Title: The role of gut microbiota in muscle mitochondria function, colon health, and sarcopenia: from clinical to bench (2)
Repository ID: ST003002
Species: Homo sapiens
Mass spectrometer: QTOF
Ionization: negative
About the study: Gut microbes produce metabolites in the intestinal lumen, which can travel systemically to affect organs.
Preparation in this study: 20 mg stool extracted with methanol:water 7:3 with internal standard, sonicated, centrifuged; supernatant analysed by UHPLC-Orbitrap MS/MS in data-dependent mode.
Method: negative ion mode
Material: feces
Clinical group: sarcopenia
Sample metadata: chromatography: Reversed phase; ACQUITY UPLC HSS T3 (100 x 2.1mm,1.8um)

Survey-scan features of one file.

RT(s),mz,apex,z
123,276.060,3.4e2,-
123,281.099,1.1e3,-
123,297.083,8.9e2,-
123,88.041,7.7e2,-
123,271.014,7.2e2,-
123,316.071,5.0e2,-
123,254.079,4.7e2,-
123,378.917,4.6e2,-
124,271.084,3.5e2,-
126,364.151,4.2e2,-
126,145.862,3.8e2,-
126,343.198,4.3e2,-
127,210.900,3.1e2,-
127,187.060,2.8e2,-
127,135.046,6.1e2,-
127,243.052,3.1e2,-
128,203.056,5.5e2,-
128,496.130,4.3e2,-
128,981.016,3.7e2,-
128,366.130,4.6e2,-
129,122.894,1.0e3,-
129,294.043,8.7e2,-
129,502.249,4.1e2,-
129,316.151,6.9e2,-
129,285.054,5.0e2,-
129,373.172,4.7e2,-
129,223.841,4.4e2,-
129,387.187,3.6e2,-
130,211.083,1.1e3,-
130,187.861,7.2e2,-
130,117.055,3.9e2,-
131,450.198,3.6e2,-
131,393.893,2.5e2,-
131,216.088,1.1e3,-
131,236.057,7.9e2,-
131,269.113,5.7e2,-
131,346.161,5.5e2,-
131,189.077,5.5e2,-
131,241.072,3.3e2,-
132,329.182,4.8e2,-
